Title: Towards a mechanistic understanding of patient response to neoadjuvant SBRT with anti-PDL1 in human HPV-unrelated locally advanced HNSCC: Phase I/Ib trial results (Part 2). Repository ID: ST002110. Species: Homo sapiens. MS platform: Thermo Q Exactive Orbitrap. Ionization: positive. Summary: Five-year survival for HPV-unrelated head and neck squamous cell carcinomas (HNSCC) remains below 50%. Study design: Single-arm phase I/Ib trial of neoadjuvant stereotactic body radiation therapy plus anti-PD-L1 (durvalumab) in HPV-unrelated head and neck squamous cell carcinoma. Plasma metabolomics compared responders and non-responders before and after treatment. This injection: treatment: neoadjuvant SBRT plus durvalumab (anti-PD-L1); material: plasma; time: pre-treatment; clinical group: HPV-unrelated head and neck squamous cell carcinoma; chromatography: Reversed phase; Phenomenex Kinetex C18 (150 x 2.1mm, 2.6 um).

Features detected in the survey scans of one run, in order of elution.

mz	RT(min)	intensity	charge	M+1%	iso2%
438.379	3.50	1.7e3	-	-	-
336.326	3.50	2.5e4	1	33	-
163.098	3.50	2.5e4	-	-	-
138.066	3.50	1.4e4	-	-	-
124.050	3.50	1.1e4	-	-	-
240.121	3.50	6.4e3	-	-	-
431.352	3.50	3.5e3	-	-	-
226.216	3.50	3.5e3	-	-	-
770.603	3.50	3.4e3	-	-	-
299.110	3.50	3.3e3	-	-	-
180.096	3.50	3.1e3	-	-	-
214.180	3.50	2.9e3	-	-	-
178.159	3.50	2.5e3	-	-	-
176.105	3.50	2.2e3	-	-	-
155.154	3.50	2.1e3	-	-	-
151.123	3.50	1.9e3	-	-	-
256.152	3.50	1.3e3	-	-	-
103.955	3.51	2.2e5	-	-	-
105.953	3.51	8.9e4	1	3	-
369.351	3.51	3.4e4	1	36	-
100.076	3.51	2.1e4	-	-	-
136.022	3.51	2.1e4	-	-	-
114.091	3.51	1.6e4	-	-	-
158.998	3.51	1.4e4	-	-	-
213.146	3.51	9.9e3	-	-	-
84.057	3.51	9.5e3	-	-	-
824.554	3.51	6.2e3	-	-	-
158.154	3.51	5.5e3	-	-	-
796.525	3.51	4.8e3	-	-	-
128.107	3.51	4.5e3	-	-	-
795.609	3.51	3.3e3	1	74	-
656.582	3.51	2.9e3	-	-	-
112.519	3.51	2.4e3	-	-	-
184.112	3.51	2.4e3	-	-	-
140.107	3.51	2.2e3	-	-	-
135.117	3.51	2.2e3	-	-	-
139.050	3.51	2.1e3	-	-	-
215.125	3.51	2.0e3	-	-	-
144.941	3.51	1.9e3	-	-	-
93.057	3.51	1.8e3	-	-	-
214.253	3.51	1.8e3	-	-	-
79.021	3.51	1.8e3	-	-	-
364.357	3.51	1.7e3	-	-	-
145.023	3.51	1.5e3	-	-	-
85.067	3.51	1.3e3	-	-	-
102.091	3.52	4.1e4	-	-	-
100.063	3.52	3.0e4	-	-	-
84.044	3.52	1.4e4	-	-	-
122.924	3.52	8.0e3	-	-	-
72.044	3.52	6.8e3	-	-	-
100.039	3.52	4.6e3	-	-	-
135.084	3.52	4.0e3	-	-	-
76.039	3.52	3.6e3	-	-	-
129.958	3.52	3.0e3	-	-	-
226.159	3.52	2.1e3	-	-	-
82.053	3.52	2.1e3	-	-	-
112.087	3.52	1.7e3	-	-	-
73.076	3.52	1.7e3	-	-	-
132.035	3.53	3.9e3	-	-	-
107.070	3.53	1.7e3	-	-	-
81.045	3.54	1.2e5	1	4	-
71.060	3.54	1.3e4	-	-	-
85.076	3.54	6.5e3	-	-	-
129.066	3.54	2.8e3	-	-	-
79.042	3.54	1.7e3	-	-	-
835.663	3.54	1.5e3	-	-	-
226.180	3.55	6.0e3	-	-	-
137.107	3.56	2.2e3	-	-	-
261.131	3.56	1.8e3	-	-	-
201.073	3.56	1.3e3	-	-	-
113.107	3.56	1.2e3	-	-	-
198.017	3.56	2.1e3	-	-	-
157.988	3.57	2.6e3	-	-	-
227.015	3.57	1.3e3	-	-	-
774.598	3.57	1.3e3	-	-	-
228.232	3.58	2.1e3	-	-	-
221.994	3.58	1.3e3	-	-	-
795.608	3.59	2.5e3	-	-	-
91.504	3.59	2.2e3	-	-	-
218.978	3.59	1.7e3	-	-	-
81.045	3.60	8.0e4	-	-	-
95.060	3.60	2.8e4	-	-	-
99.055	3.60	2.7e4	-	-	-
98.071	3.60	1.8e4	-	-	-
610.184	3.60	1.6e4	-	-	-
701.559	3.60	1.3e4	-	-	-
110.071	3.60	1.2e4	-	-	-
611.185	3.60	1.0e4	1	46	26
820.525	3.60	1.0e4	-	-	-
862.625	3.60	8.0e3	1	66	-
559.092	3.60	8.0e3	-	-	-
120.056	3.60	7.9e3	-	-	-
139.915	3.60	7.4e3	-	-	-
217.979	3.60	6.6e3	-	-	-
122.924	3.60	6.3e3	-	-	-
734.569	3.60	6.0e3	-	-	-
354.285	3.60	5.1e3	-	-	-
744.553	3.60	4.8e3	1	39	-
884.606	3.60	4.3e3	-	-	-
740.522	3.60	4.0e3	-	-	-
786.658	3.60	4.0e3	1	59	-
225.196	3.60	4.0e3	-	-	-
819.572	3.60	3.8e3	-	-	-
268.263	3.60	3.5e3	-	-	-
226.035	3.60	3.4e3	-	-	-
176.953	3.60	3.3e3	-	-	-
690.562	3.60	3.1e3	-	-	-
106.951	3.60	3.1e3	-	-	-
742.574	3.60	2.9e3	-	-	-
140.996	3.60	2.8e3	-	-	-
438.378	3.60	2.7e3	-	-	-
676.547	3.60	2.6e3	-	-	-
125.084	3.60	2.4e3	-	-	-
819.067	3.60	2.2e3	-	-	-
219.976	3.60	2.0e3	-	-	-
121.063	3.60	1.8e3	-	-	-
817.556	3.60	1.8e3	-	-	-
482.405	3.60	1.8e3	-	-	-
730.539	3.60	1.6e3	-	-	-
809.647	3.60	1.6e3	-	-	-
123.100	3.60	1.5e3	-	-	-
142.967	3.60	1.4e3	-	-	-
142.985	3.60	1.3e3	-	-	-
135.067	3.62	2.5e3	-	-	-
757.622	3.62	1.8e3	-	-	-
536.165	3.63	2.8e4	1	46	32
104.107	3.63	1.4e4	-	-	-
174.957	3.63	7.1e3	-	-	-
182.018	3.63	2.0e3	-	-	-
212.201	3.63	2.0e3	-	-	-
763.594	3.63	1.6e3	-	-	-
215.089	3.63	1.4e3	-	-	-
98.961	3.64	2.0e3	-	-	-
162.128	3.64	1.3e3	-	-	-
112.021	3.65	2.0e3	-	-	-
214.180	3.65	1.9e3	-	-	-
557.094	3.66	1.8e4	1	47	-
820.581	3.66	3.8e3	-	-	-
733.556	3.66	3.3e3	-	-	-
732.609	3.66	2.9e3	-	-	-
890.538	3.66	2.5e3	-	-	-
750.543	3.66	2.5e3	-	-	-
742.538	3.66	1.7e3	-	-	-
355.282	3.66	1.3e3	-	-	-
124.087	3.67	3.3e5	1	6	-
81.045	3.67	9.7e4	1	4	-
100.063	3.67	4.4e4	-	-	-
85.040	3.67	3.2e4	-	-	-
179.093	3.67	1.9e4	-	-	-
72.068	3.67	1.3e4	-	-	-
217.104	3.67	1.0e4	-	-	-
793.558	3.67	6.4e3	-	-	-
109.076	3.67	5.7e3	-	-	-
68.050	3.67	4.9e3	-	-	-
814.687	3.67	4.8e3	-	-	-
94.053	3.67	3.1e3	-	-	-
798.539	3.67	3.0e3	-	-	-
790.535	3.67	2.9e3	-	-	-
770.566	3.67	2.2e3	-	-	-
118.050	3.67	2.1e3	-	-	-
172.103	3.67	1.9e3	-	-	-
140.011	3.67	1.7e3	-	-	-
185.007	3.67	1.7e3	-	-	-
112.520	3.67	1.6e3	-	-	-
185.989	3.67	1.3e3	-	-	-
233.110	3.67	4.5e3	-	-	-
782.061	3.67	4.3e3	-	-	-
240.232	3.67	1.5e3	-	-	-
226.159	3.67	1.5e3	-	-	-
762.505	3.67	1.5e3	-	-	-
167.101	3.67	1.4e3	-	-	-
863.513	3.68	7.4e3	-	-	-
776.232	3.68	5.8e3	-	-	-
840.523	3.68	4.0e3	-	-	-
746.566	3.68	1.0e3	-	-	-
140.082	3.69	4.3e4	-	-	-
99.055	3.69	3.4e4	-	-	-
163.098	3.69	1.8e4	-	-	-
98.071	3.69	1.4e4	-	-	-
138.066	3.69	1.1e4	-	-	-
136.087	3.69	1.1e4	-	-	-
120.056	3.69	7.3e3	-	-	-
96.056	3.69	5.5e3	-	-	-
114.074	3.69	5.1e3	-	-	-
117.066	3.69	3.1e3	-	-	-
84.056	3.69	2.5e3	-	-	-
112.087	3.69	2.0e3	-	-	-
821.587	3.69	1.6e3	-	-	-
82.945	3.71	8.5e4	-	-	-
181.930	3.71	7.8e3	-	-	-
777.232	3.71	4.4e3	1	64	-
164.998	3.71	2.9e3	-	-	-
88.112	3.72	8.6e4	1	6	-
585.270	3.72	7.0e4	1	37	-
140.904	3.72	1.7e4	-	-	-
179.933	3.72	1.0e4	-	-	-
163.001	3.72	7.9e3	-	-	-
607.252	3.72	6.1e3	-	-	-
106.001	3.72	3.6e3	-	-	-
886.509	3.72	3.0e3	-	-	-
125.084	3.72	1.8e3	-	-	-
89.068	3.73	1.5e5	1	4	-
121.974	3.73	8.4e4	1	2	31
629.234	3.73	2.3e4	1	35	-
862.509	3.73	1.1e4	-	-	-
198.862	3.73	9.4e3	-	-	-
236.998	3.73	7.8e3	-	-	-
299.138	3.73	7.6e3	-	-	-
584.262	3.73	6.6e3	-	-	-
106.039	3.73	5.2e3	-	-	-
250.177	3.73	5.1e3	-	-	-
256.820	3.73	4.8e3	-	-	-
261.130	3.73	4.6e3	-	-	-
90.091	3.73	4.3e3	-	-	-
276.878	3.73	4.1e3	-	-	-
200.859	3.73	3.7e3	-	-	-
139.086	3.73	3.6e3	-	-	-
920.468	3.73	3.5e3	-	-	-
793.053	3.73	3.4e3	-	-	-
888.519	3.73	3.2e3	1	90	-
138.102	3.73	3.1e3	-	-	-
73.076	3.73	2.9e3	-	-	-
189.962	3.73	2.9e3	-	-	-
142.901	3.73	2.7e3	-	-	-
254.823	3.73	2.7e3	-	-	-
261.892	3.73	2.5e3	-	-	-
155.154	3.73	2.5e3	-	-	-
258.980	3.73	2.5e3	-	-	-
151.123	3.73	2.4e3	-	-	-
792.586	3.73	2.3e3	-	-	-
98.096	3.73	2.0e3	-	-	-
152.118	3.73	1.7e3	-	-	-
80.948	3.73	3.1e5	-	-	-
74.096	3.73	3.1e5	1	4	-
103.955	3.73	3.1e5	1	2	44
90.977	3.73	2.9e5	-	-	-
158.964	3.73	1.1e5	-	-	-
82.945	3.73	1.1e5	-	-	-
153.139	3.73	1.0e5	1	10	-
226.951	3.73	9.3e4	-	-	-
132.003	3.73	8.5e4	-	-	-
216.922	3.73	7.3e4	-	-	-
145.979	3.73	7.0e4	-	-	-
247.166	3.73	6.5e4	1	13	-
86.096	3.73	3.6e4	-	-	-
107.967	3.73	3.6e4	-	-	-
203.933	3.73	3.4e4	-	-	-
147.977	3.73	2.9e4	-	-	-
148.935	3.73	2.9e4	-	-	-
96.922	3.73	2.9e4	-	-	-
162.907	3.73	2.9e4	-	-	-
138.906	3.73	2.6e4	-	-	-
121.966	3.73	2.5e4	-	-	-
218.920	3.73	2.3e4	-	-	-
206.894	3.73	1.9e4	-	-	-
148.993	3.73	1.7e4	-	-	-
88.076	3.73	1.6e4	-	-	-
118.122	3.73	1.6e4	-	-	-
194.117	3.73	1.5e4	-	-	-
185.115	3.73	1.5e4	-	-	-
158.998	3.73	1.5e4	-	-	-
184.889	3.73	1.3e4	-	-	-
231.928	3.73	1.3e4	-	-	-
171.185	3.73	1.3e4	-	-	-
130.159	3.73	1.3e4	-	-	-
232.896	3.73	1.2e4	-	-	-
196.865	3.73	1.2e4	-	-	-
208.891	3.73	1.1e4	-	-	-
190.902	3.73	1.1e4	-	-	-
294.939	3.73	1.0e4	-	-	-
98.919	3.73	1.0e4	-	-	-
165.925	3.73	1.0e4	-	-	-
165.113	3.73	9.6e3	-	-	-
262.180	3.73	9.3e3	-	-	-
176.143	3.73	8.9e3	-	-	-
220.865	3.73	8.8e3	-	-	-
150.932	3.73	8.7e3	-	-	-
123.964	3.73	8.5e3	-	-	-
110.071	3.73	8.0e3	-	-	-
111.092	3.73	7.9e3	-	-	-
306.819	3.73	7.3e3	-	-	-
274.881	3.73	7.1e3	-	-	-
243.941	3.73	6.7e3	-	-	-
116.082	3.73	6.7e3	-	-	-
116.107	3.73	6.1e3	-	-	-
137.096	3.73	6.0e3	-	-	-
171.943	3.73	5.9e3	-	-	-
160.996	3.73	5.8e3	-	-	-
838.510	3.73	5.6e3	-	-	-
248.056	3.73	5.6e3	-	-	-
866.540	3.73	5.6e3	1	61	42
127.086	3.73	5.2e3	-	-	-
352.897	3.73	5.0e3	-	-	-
87.092	3.73	5.0e3	-	-	-
123.092	3.73	4.7e3	-	-	-
308.816	3.73	4.6e3	-	-	-
359.240	3.73	4.5e3	-	-	-
805.052	3.73	4.4e3	1	69	-
135.003	3.73	4.2e3	-	-	-
850.554	3.73	4.0e3	-	-	-
876.569	3.73	4.0e3	-	-	-
258.889	3.73	3.9e3	-	-	-
210.978	3.73	3.7e3	-	-	-
233.913	3.73	3.4e3	-	-	-
204.934	3.73	3.4e3	-	-	-
790.571	3.73	3.4e3	-	-	-
242.847	3.73	3.3e3	-	-	-
248.860	3.73	3.3e3	-	-	-
129.102	3.73	3.2e3	-	-	-
751.572	3.73	3.0e3	-	-	-
167.922	3.73	3.0e3	-	-	-
264.852	3.73	2.9e3	-	-	-
192.138	3.73	2.7e3	-	-	-
767.540	3.73	2.6e3	-	-	-
120.102	3.73	2.5e3	-	-	-
164.143	3.73	2.4e3	-	-	-
779.539	3.73	2.4e3	-	-	-
222.863	3.73	2.3e3	-	-	-
125.107	3.73	2.3e3	-	-	-
893.558	3.73	1.9e3	-	-	-
750.542	3.73	1.9e3	-	-	-
144.113	3.73	1.8e3	-	-	-
69.045	3.74	1.1e5	1	3	-
150.128	3.74	5.8e4	1	9	-
122.096	3.74	3.2e4	-	-	-
173.201	3.74	2.3e4	-	-	-
136.112	3.74	1.7e4	-	-	-
194.154	3.74	1.5e4	-	-	-
242.925	3.74	1.2e4	-	-	-
128.143	3.74	1.2e4	-	-	-
872.538	3.74	1.0e4	1	62	28
184.170	3.74	9.7e3	-	-	-
199.990	3.74	9.6e3	-	-	-
122.924	3.74	8.7e3	-	-	-
116.143	3.74	8.0e3	-	-	-
108.081	3.74	7.4e3	-	-	-
173.078	3.74	7.0e3	-	-	-
141.102	3.74	7.0e3	-	-	-
123.941	3.74	6.7e3	-	-	-
174.938	3.74	6.6e3	-	-	-
79.990	3.74	6.4e3	-	-	-
848.538	3.74	5.0e3	-	-	-
65.019	3.74	4.9e3	-	-	-
113.107	3.74	4.8e3	-	-	-
864.510	3.74	4.7e3	-	-	-
230.894	3.74	4.0e3	-	-	-
112.896	3.74	4.0e3	-	-	-
174.128	3.74	3.7e3	-	-	-
137.948	3.74	3.7e3	-	-	-
896.538	3.74	3.6e3	-	-	-
234.894	3.74	3.6e3	-	-	-
178.881	3.74	3.5e3	-	-	-
182.154	3.74	3.3e3	-	-	-
453.334	3.74	3.2e3	-	-	-
856.582	3.74	3.0e3	-	-	-
898.549	3.74	2.9e3	-	-	-
225.915	3.74	2.7e3	-	-	-
817.557	3.74	2.7e3	-	-	-
139.123	3.74	2.3e3	-	-	-
940.526	3.74	1.8e3	-	-	-
804.551	3.75	1.4e5	1	50	-
780.551	3.75	6.3e4	1	47	-
304.299	3.75	5.8e4	1	22	-
230.248	3.75	4.8e4	1	16	-
828.551	3.75	3.7e4	1	53	-
830.566	3.75	3.3e4	1	44	-
332.331	3.75	2.7e4	-	-	-
258.279	3.75	2.6e4	-	-	-
94.065	3.75	8.5e3	-	-	-
254.248	3.75	7.4e3	-	-	-
226.216	3.75	7.4e3	-	-	-
792.551	3.75	3.7e3	-	-	-
818.565	3.75	2.8e3	-	-	-
787.664	3.75	2.8e3	-	-	-
244.960	3.75	2.6e3	-	-	-
242.284	3.75	2.6e3	-	-	-
145.170	3.76	8.5e4	-	-	-
100.112	3.76	5.2e4	-	-	-
140.068	3.76	3.6e4	-	-	-
117.139	3.76	2.5e4	-	-	-
832.581	3.76	2.0e4	1	56	-
725.556	3.76	2.0e4	1	42	12
284.331	3.76	1.6e4	-	-	-
820.524	3.76	1.3e4	1	51	28
542.321	3.76	8.5e3	-	-	-
835.602	3.76	7.2e3	-	-	-
133.033	3.78	1.8e5	-	-	-
204.020	3.79	3.6e5	-	-	-
225.972	3.79	3.5e5	-	-	-
221.994	3.79	3.4e5	-	-	-
701.558	3.79	3.3e5	-	-	-
166.991	3.79	3.2e5	-	-	-
810.600	3.79	3.2e5	1	62	-
185.988	3.79	2.8e5	-	-	-
113.518	3.79	2.8e5	-	-	-
94.547	3.79	2.7e5	-	-	-
341.923	3.79	2.6e5	-	-	-
117.028	3.79	2.6e5	-	-	-
546.354	3.79	2.4e5	-	-	-
123.049	3.79	2.3e5	-	-	-
